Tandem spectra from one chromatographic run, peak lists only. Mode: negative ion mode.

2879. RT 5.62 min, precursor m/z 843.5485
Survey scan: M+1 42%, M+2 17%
major, >20%: m/z 285.2591 329.2513 732.2913 843.5496
moderate, 5-20%: m/z 319.1685 548.9874 764.3824

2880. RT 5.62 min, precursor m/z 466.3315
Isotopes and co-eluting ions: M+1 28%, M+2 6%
major, >20%: m/z 78.9581 140.0112 405.2782 466.3311
moderate, 5-20%: m/z 160.8411 215.0347
minor, <5%: m/z 60.9305 60.9335 121.9993 125.8732 146.9372 162.8393 196.0390 393.1261 429.9987 447.0042

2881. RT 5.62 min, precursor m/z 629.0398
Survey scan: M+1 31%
major, >20%: m/z 629.0396
minor, <5%: m/z 164.9996 176.0908 481.0127

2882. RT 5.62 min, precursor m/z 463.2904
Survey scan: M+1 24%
major, >20%: m/z 96.9592 463.2905
minor, <5%: m/z 160.8411 402.9800

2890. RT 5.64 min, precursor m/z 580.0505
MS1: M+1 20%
major, >20%: m/z 580.0501
moderate, 5-20%: m/z 367.0355
minor, <5%: m/z 60.9267 60.9301 160.8414 434.2397 491.0434 511.0528 559.0342 560.0433

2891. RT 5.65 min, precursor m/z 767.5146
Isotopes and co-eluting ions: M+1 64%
major, >20%: m/z 253.2173 767.5165
moderate, 5-20%: m/z 60.9279 135.1479 165.1644 255.2314 702.7651

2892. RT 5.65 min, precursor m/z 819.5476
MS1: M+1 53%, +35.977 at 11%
major, >20%: m/z 219.1062 305.2493 819.5465
moderate, 5-20%: m/z 169.8784 219.0800 295.1339 513.2896 590.8951

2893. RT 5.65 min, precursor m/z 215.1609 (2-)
major, >20%: m/z 125.8724 157.8626
moderate, 5-20%: m/z 122.8932 126.8801 128.9947 153.1277 166.9924 182.8593 194.9870 219.0952
minor, <5%: m/z 60.5760 116.9949 159.0428 170.8704 171.1016 195.0055 197.1187

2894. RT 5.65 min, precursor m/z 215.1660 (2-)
major, >20%: m/z 125.8724 157.8624 194.9871
moderate, 5-20%: m/z 126.8802 128.9951 166.9925 170.8703 182.8597 195.0069 219.0933
minor, <5%: m/z 55.0181 60.5731 105.5752 116.9950 122.8934 126.2559 126.7246 127.8693 153.1277 159.0426 197.1184 215.1655

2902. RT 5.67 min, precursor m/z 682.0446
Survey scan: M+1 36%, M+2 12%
major, >20%: m/z 213.0144 453.0332 682.0422
moderate, 5-20%: m/z 60.9289 143.0110 650.0541
minor, <5%: m/z 89.9143 229.0095 294.8569 383.0359

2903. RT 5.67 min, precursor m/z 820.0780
major, >20%: m/z 305.2489 820.0718
moderate, 5-20%: m/z 60.9283 306.2527 513.2885 514.2930 702.0845
minor, <5%: m/z 142.0577 291.7885 738.5048

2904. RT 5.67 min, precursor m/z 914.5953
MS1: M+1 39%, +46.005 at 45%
major, >20%: m/z 67.0635 78.9578 152.9961 164.8096 168.0426 234.0110 283.2438 327.2334 347.2616 478.2510 497.7908 701.4946

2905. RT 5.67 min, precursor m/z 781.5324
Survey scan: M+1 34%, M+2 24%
major, >20%: m/z 267.2331 781.5329
moderate, 5-20%: m/z 73.0276 237.2827 269.2489 354.9681 356.8725 513.2900

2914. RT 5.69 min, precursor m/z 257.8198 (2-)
major, >20%: m/z 219.8455 221.8425
minor, <5%: m/z 217.4882 257.8196

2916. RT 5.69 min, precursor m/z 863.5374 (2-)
major, >20%: m/z 159.2542 164.7741 209.3503 218.9149 257.7318 289.9558 301.7036 435.0183 567.4196

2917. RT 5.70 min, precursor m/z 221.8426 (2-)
major, >20%: m/z 221.8425
moderate, 5-20%: m/z 162.8386
minor, <5%: m/z 141.8675 154.9918 176.8368 184.8766 201.8792 202.8869 203.8315 203.8772 204.8838 218.9899

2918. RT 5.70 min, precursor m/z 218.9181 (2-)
major, >20%: m/z 160.8418 174.9897 178.9929 198.9994 201.8347
moderate, 5-20%: m/z 60.5771 75.6367 127.8694 128.8690 129.8668 132.9902 135.0237 142.8984 170.9868 172.8832 175.0372 184.8765 190.9926 198.9818 199.0184 201.8801 202.8868
minor, <5%: m/z 82.0190 159.8940 171.0031 191.5592

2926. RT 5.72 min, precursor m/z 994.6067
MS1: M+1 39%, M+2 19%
major, >20%: m/z 92.1248 301.7042 327.2331 347.2595 501.2626 702.2368

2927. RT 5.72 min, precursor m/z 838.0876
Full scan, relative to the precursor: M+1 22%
major, >20%: m/z 60.9268 279.2343 347.3950 702.2625 838.0917

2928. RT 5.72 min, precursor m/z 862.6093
major, >20%: m/z 60.9282 61.9896 87.9590 110.8862 212.0265 213.0140 301.7049 385.2475 702.3170

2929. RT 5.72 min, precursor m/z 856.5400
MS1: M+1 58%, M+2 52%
major, >20%: m/z 60.9294 277.2183 301.7090 347.2586 702.7568 800.6180
moderate, 5-20%: m/z 197.7975 259.0915 365.2704 381.7824

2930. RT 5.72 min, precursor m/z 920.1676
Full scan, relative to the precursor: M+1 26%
major, >20%: m/z 84.1356 99.4978 152.9949 207.4684 702.7700 792.2620

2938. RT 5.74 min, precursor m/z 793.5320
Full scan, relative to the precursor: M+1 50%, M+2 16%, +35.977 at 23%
major, >20%: m/z 279.2333 793.5303
moderate, 5-20%: m/z 60.9297 513.2869
minor, <5%: m/z 88.0084 96.9589 117.0599 126.0779 171.1369 181.0932 281.2498 450.3486 702.4655

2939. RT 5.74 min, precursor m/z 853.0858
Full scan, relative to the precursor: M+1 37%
major, >20%: m/z 279.2346 853.0961
moderate, 5-20%: m/z 60.0527 60.9870 78.9109 135.0266 144.9366 206.1635 213.0142

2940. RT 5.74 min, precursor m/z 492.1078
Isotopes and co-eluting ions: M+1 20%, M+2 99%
major, >20%: m/z 160.8416 220.8536 492.1090
moderate, 5-20%: m/z 162.8388 456.1341
minor, <5%: m/z 60.9298 164.8354 184.8764 202.8870

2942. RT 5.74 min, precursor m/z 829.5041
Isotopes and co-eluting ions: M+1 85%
major, >20%: m/z 60.9250 78.9581 152.9950 347.2594 501.2636
moderate, 5-20%: m/z 96.9686 146.1185 260.7268 305.3203 327.2334 365.2693 416.3425 496.9161 549.1614 701.8881

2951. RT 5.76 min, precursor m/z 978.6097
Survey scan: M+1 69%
major, >20%: m/z 78.9581 78.9724 89.8675 218.1519 327.2334 347.2613 688.1219

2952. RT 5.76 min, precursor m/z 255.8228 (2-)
major, >20%: m/z 219.8455
minor, <5%: m/z 215.9341

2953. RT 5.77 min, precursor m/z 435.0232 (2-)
major, >20%: m/z 435.0233
moderate, 5-20%: m/z 216.0694
minor, <5%: m/z 60.7321 60.7350 73.2242 99.9244 116.9270 134.4665 152.9947 216.0944 220.4473 270.1065 306.9986 327.0056 347.0107 374.9934 394.9953 415.0152

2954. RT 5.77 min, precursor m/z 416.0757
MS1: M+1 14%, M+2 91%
major, >20%: m/z 160.8416 416.0763
moderate, 5-20%: m/z 216.0773
minor, <5%: m/z 216.0513 301.7069 381.1078

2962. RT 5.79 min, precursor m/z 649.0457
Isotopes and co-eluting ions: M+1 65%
major, >20%: m/z 649.0463
moderate, 5-20%: m/z 435.0227
minor, <5%: m/z 60.9295 119.1263 140.9189 141.1032 166.8142 213.0152 347.0105 367.0189 387.0231 436.0232 521.0206 541.0318 542.7946 559.0276 580.0518 629.0379

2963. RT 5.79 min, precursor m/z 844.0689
major, >20%: m/z 60.9271 60.9301 147.1442 199.1876 329.2505 478.5015 567.5381 586.9505 702.0957 798.6615

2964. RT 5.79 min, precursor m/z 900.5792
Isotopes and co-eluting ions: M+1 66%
major, >20%: m/z 78.9579 254.2617 283.2440 327.2325 347.2606 365.2699 469.8402 544.2215 568.6125 603.9540 606.7217 671.2643 701.4578

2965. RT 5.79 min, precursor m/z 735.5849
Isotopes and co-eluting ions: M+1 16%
major, >20%: m/z 53.9479 179.2141 196.9989 218.9847 279.8553 362.8021 520.6866 665.5980

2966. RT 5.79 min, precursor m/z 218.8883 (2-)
major, >20%: m/z 160.8415 170.9871 174.9893 178.9929 198.9816 198.9996 201.8340
moderate, 5-20%: m/z 56.3181 60.5766 65.4872 68.9948 87.9876 108.5462 127.8693 128.8249 129.8666 132.9905 154.9922 157.8850 158.8925 159.8928 175.0372 184.8759 190.9908 193.2102 201.8784 202.8866 224.3330

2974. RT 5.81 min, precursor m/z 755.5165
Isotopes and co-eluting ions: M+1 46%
major, >20%: m/z 215.0264 241.2174 755.5195
moderate, 5-20%: m/z 60.9318 76.9616 88.9151 96.9596 165.0617 262.1316 501.5876

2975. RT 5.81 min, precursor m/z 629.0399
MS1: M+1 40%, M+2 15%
major, >20%: m/z 629.0398
moderate, 5-20%: m/z 216.0163
minor, <5%: m/z 124.8963 202.1641 205.0780 231.8553 334.2231 348.9479

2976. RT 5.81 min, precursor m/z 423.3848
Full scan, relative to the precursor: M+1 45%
major, >20%: m/z 423.3853
minor, <5%: m/z 60.9274 60.9305 127.8709 128.8774 402.9802

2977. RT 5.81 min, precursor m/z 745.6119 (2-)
major, >20%: m/z 60.1989 60.9295 64.8983 88.7268 95.4783 105.5235 134.7525 139.8631 166.7169 169.7783 291.4529 701.4329

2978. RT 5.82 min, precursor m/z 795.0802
major, >20%: m/z 60.9244 73.9679 88.8890 100.8892 279.2325 280.2367 325.0073 701.4431 795.0816
moderate, 5-20%: m/z 290.2213

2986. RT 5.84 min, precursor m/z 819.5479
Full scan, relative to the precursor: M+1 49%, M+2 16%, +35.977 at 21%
major, >20%: m/z 215.1621 305.2491 819.5485
moderate, 5-20%: m/z 513.2913
minor, <5%: m/z 60.8854 111.9691 127.8468 503.1390

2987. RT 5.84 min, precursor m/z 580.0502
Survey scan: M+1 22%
major, >20%: m/z 580.0501
moderate, 5-20%: m/z 367.0355
minor, <5%: m/z 155.1730 176.2169 331.9111 428.1674 471.0272 491.0434 506.9040 538.7418 559.0381 560.0431

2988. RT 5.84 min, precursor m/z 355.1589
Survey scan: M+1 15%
major, >20%: m/z 99.9249 116.9277 355.1584
moderate, 5-20%: m/z 84.9378 100.9327 115.9199 314.9876 334.9901 343.1589
minor, <5%: m/z 60.9284 117.9353 145.0075 225.2214 231.0049 311.1690 325.1467

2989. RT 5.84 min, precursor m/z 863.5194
major, >20%: m/z 60.9283 162.8188 193.0065 213.0140 224.7446 293.8923 386.3659 522.3563 703.3173

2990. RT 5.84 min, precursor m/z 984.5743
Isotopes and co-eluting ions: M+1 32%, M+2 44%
major, >20%: m/z 178.1986 189.1230 195.9258 301.7104 327.2335 347.2597 459.0882 703.4272

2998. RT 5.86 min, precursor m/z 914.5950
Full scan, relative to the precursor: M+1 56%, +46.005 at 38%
major, >20%: m/z 78.9580 283.2430 327.2336 347.2598
moderate, 5-20%: m/z 79.1102 152.9955 224.0672 232.7353 335.7292 361.2791 365.2706 379.2847 578.0870 604.3667 701.8449

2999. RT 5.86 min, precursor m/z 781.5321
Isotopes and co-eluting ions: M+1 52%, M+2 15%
major, >20%: m/z 216.0402 267.2333 781.5315
moderate, 5-20%: m/z 513.2877
minor, <5%: m/z 96.9592 125.1198

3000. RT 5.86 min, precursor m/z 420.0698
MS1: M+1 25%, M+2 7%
major, >20%: m/z 164.8357 420.0701
moderate, 5-20%: m/z 162.8383

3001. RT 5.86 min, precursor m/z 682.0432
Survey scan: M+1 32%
major, >20%: m/z 213.0146 453.0336 682.0463
moderate, 5-20%: m/z 143.0107 650.0523
minor, <5%: m/z 136.1124 218.9539 249.7501

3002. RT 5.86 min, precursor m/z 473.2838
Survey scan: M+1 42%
major, >20%: m/z 473.2834
minor, <5%: m/z 124.9999 205.1595 361.0111 412.9994 457.2529

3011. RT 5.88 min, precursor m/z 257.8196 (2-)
major, >20%: m/z 219.8455 221.8425
minor, <5%: m/z 216.0022 257.8190

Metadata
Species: Danio rerio
MS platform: Thermo Q Exactive HF-X Orbitrap
Preparation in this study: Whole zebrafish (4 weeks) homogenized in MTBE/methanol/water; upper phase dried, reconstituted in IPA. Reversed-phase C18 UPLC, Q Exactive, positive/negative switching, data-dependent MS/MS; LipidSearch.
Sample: genotype: wild type; method: reversed phase C18, positive/negative switching, lipidomics; time: 4 weeks; material: muscle; chromatography: Reversed phase; ACQUITY UPLC BEH C18 (100 x 2.1mm,1.7um)
Dataset: Lipidomics of Tango2 Deficient and Wildtype Zebrafish Muscle Tissue
